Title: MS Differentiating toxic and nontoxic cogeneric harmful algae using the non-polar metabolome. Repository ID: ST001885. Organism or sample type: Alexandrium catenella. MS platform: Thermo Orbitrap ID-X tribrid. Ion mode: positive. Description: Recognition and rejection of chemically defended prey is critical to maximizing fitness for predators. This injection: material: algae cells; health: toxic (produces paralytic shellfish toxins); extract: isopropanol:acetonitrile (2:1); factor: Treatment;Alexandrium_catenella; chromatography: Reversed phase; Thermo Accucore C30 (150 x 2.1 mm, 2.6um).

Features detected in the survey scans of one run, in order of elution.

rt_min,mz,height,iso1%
8.72,464.374,4.9e5,-
8.72,1034.854,4.4e5,-
8.72,436.342,4.2e5,-
8.72,1052.864,3.7e5,-
8.73,1112.958,9.8e5,71
8.73,1098.943,9.7e5,89
8.73,1914.572,6.2e5,111
8.73,1069.920,5.2e5,-
8.73,1075.791,5.1e5,63
8.73,1044.895,3.9e5,-
8.73,808.776,3.7e5,-
8.74,1987.663,1.4e6,135
8.74,1023.778,8.6e5,63
8.74,1033.820,8.3e5,84
8.74,1058.911,6.3e5,86
8.74,1118.932,5.1e5,94
8.74,1967.607,4.4e5,65
8.74,764.575,4.0e5,53
8.74,1149.903,3.5e5,-
8.76,1046.911,3.5e6,88
8.76,981.788,3.5e6,72
8.76,1060.927,2.4e6,94
8.76,1031.883,1.7e6,36
8.76,1030.880,1.5e6,-
8.76,855.741,9.1e5,-
8.76,1961.648,8.8e5,142
8.76,1120.948,8.2e5,-
8.76,173.449,5.0e5,-
8.76,856.776,4.2e5,-
8.76,1992.618,4.1e5,145
8.77,1145.951,8.0e5,-
8.77,1068.917,7.0e5,-
8.77,448.327,3.7e5,-
8.78,1026.848,7.8e5,78
8.78,1197.982,4.4e5,46
8.79,458.420,7.0e5,-
8.79,1121.951,5.8e5,44
8.80,492.405,2.7e6,35
8.80,1168.948,2.1e6,89
8.80,413.266,1.1e6,23
8.80,1411.203,9.3e5,90
8.80,1195.967,9.1e5,-
8.80,1000.833,7.1e5,92
8.80,1171.966,6.8e5,45
8.80,279.159,6.8e5,-
8.80,1173.903,5.7e5,69
8.80,369.352,4.8e5,-
8.80,226.951,3.5e5,-
8.81,952.833,2.4e6,60
8.81,923.789,9.9e5,-
8.81,894.755,6.5e5,67
8.81,896.771,6.4e5,56
8.81,1578.342,5.0e5,-
8.81,868.739,4.3e5,55
8.81,1862.619,3.9e5,76
8.81,931.773,3.6e5,-
8.82,907.772,2.1e6,71
8.82,1573.387,5.1e5,128
8.82,338.342,4.3e5,-
8.83,930.848,7.8e5,-
8.83,1766.540,6.9e5,152
8.83,949.744,6.8e5,-
8.83,986.911,3.1e6,71
8.83,900.802,1.3e6,50
8.83,1786.588,6.6e5,71
8.84,917.828,2.1e6,45
8.84,905.825,1.7e6,-
8.84,897.731,1.0e6,-
8.85,603.535,2.1e6,-
8.85,918.849,1.4e6,82
8.85,929.828,1.4e6,72
8.85,1267.078,8.0e5,-
8.85,859.773,8.0e5,-
8.86,908.806,2.7e6,81
8.86,1194.964,1.4e6,-
8.86,869.467,7.4e5,-
8.86,884.230,7.0e5,-
8.87,173.449,2.1e6,-
8.87,1742.562,9.1e5,-
8.88,882.791,3.3e6,44
8.88,551.503,3.1e6,47
8.88,1717.519,2.1e6,-
8.88,173.448,1.8e6,-
8.88,604.538,1.5e6,-
8.88,890.817,9.4e5,-
8.88,1850.907,5.5e5,-
8.88,605.550,5.4e5,-
8.89,922.786,2.1e6,-
8.89,1241.063,1.1e6,-
8.89,1268.082,6.8e5,-
8.90,892.833,1.2e6,60
8.90,892.816,1.1e6,-
8.91,1718.521,6.0e5,-
8.91,855.802,5.8e5,-
8.92,1688.494,3.9e6,135
8.92,894.848,3.2e6,64
8.92,1662.478,8.1e5,95
8.93,906.849,3.4e6,61
8.93,891.812,1.2e6,-
8.93,954.849,1.1e6,57
8.93,1242.066,1.0e6,-
8.93,880.824,8.2e5,-
8.93,1146.963,7.9e5,57
8.93,962.853,6.9e5,-
8.93,931.853,4.1e5,-
8.93,950.748,3.9e5,-
8.94,894.848,3.9e6,53
8.94,1026.849,1.4e6,79
8.94,923.729,9.1e5,-
8.94,1172.973,6.0e5,-
8.94,897.731,4.7e5,-
8.94,949.744,3.7e5,-
8.95,1120.948,1.2e6,72
8.95,936.838,1.1e6,75
8.95,871.715,7.0e5,-
8.95,1198.986,6.9e5,-
8.95,1003.852,6.2e5,-
8.95,862.786,4.0e5,-
8.96,829.726,1.2e6,66
8.97,436.342,4.8e5,-
8.97,1069.920,4.3e5,-
8.97,896.770,3.9e5,-
8.97,1020.917,3.7e5,-
8.97,894.755,3.5e5,-
8.98,926.817,3.8e6,71
8.98,1170.963,2.0e6,72
8.98,1175.919,5.3e5,90
9.00,931.773,4.2e5,75
9.02,1241.021,6.0e5,100
9.03,1161.882,2.0e6,91
9.03,1227.005,8.5e5,91
9.05,1201.934,4.7e5,103
9.05,990.936,3.8e5,52
9.05,1099.888,1.3e6,70
9.05,1165.010,8.4e5,79
9.05,1179.026,6.1e5,92
9.07,1094.932,3.7e6,80
9.08,928.833,2.7e6,58
9.08,1028.864,5.6e5,83
9.08,999.778,3.6e5,80
9.09,983.804,3.8e6,68
9.09,1048.927,2.8e6,74
9.09,1062.942,2.4e6,67
9.09,1196.979,1.9e6,88
9.09,981.858,1.8e6,14
9.09,1222.995,1.1e6,-
9.09,986.911,1.0e6,72
9.09,1072.948,9.5e5,79
9.09,1006.880,6.8e5,82
9.09,1068.917,5.5e5,-
9.09,912.838,5.0e5,69
9.09,1913.647,4.7e5,163
9.10,864.802,1.5e6,55
9.10,972.896,1.4e6,60
9.10,907.773,1.1e6,64
9.10,973.762,6.4e5,64
9.10,994.880,4.3e5,71
9.10,982.861,3.7e5,34
9.10,1077.903,3.7e5,52
9.11,1887.631,7.3e5,121
9.12,808.776,2.6e6,63
9.12,1020.917,5.4e5,91
9.12,878.854,4.1e5,83
9.12,1009.899,3.9e5,31
9.12,892.869,3.6e5,63
9.13,1223.998,1.1e6,-
9.13,813.731,6.0e5,53
9.14,946.917,5.3e5,57
9.14,1046.932,4.5e5,72
9.15,782.760,2.8e6,49
9.15,862.822,2.4e6,62
9.15,926.817,8.1e5,58
9.15,932.901,7.9e5,56
9.15,787.715,7.7e5,48
9.15,1172.979,5.6e5,65
9.15,852.838,5.6e5,58
9.16,1030.880,2.9e6,72
9.16,1150.986,7.4e5,29
9.16,867.778,5.9e5,49
9.16,866.854,4.9e5,61
9.16,1035.835,4.9e5,64
9.17,1096.948,2.9e6,78
9.17,1148.979,2.2e6,-
9.17,1101.903,1.0e6,82
9.17,1153.935,7.3e5,78
9.17,1174.994,6.0e5,71
9.17,836.807,5.9e5,60
9.17,1219.058,5.3e5,74
9.17,1233.073,3.8e5,72
9.17,1009.820,1.8e6,71
9.17,1074.943,9.6e5,72
9.17,1088.958,7.3e5,86
9.17,1225.007,7.2e5,87
9.17,1167.026,5.9e5,94
9.17,1181.042,4.9e5,89
9.19,301.141,6.6e5,21
9.20,1054.880,1.5e6,73
9.21,413.266,1.9e6,26
9.21,226.952,4.1e5,-
9.21,393.298,3.8e5,22
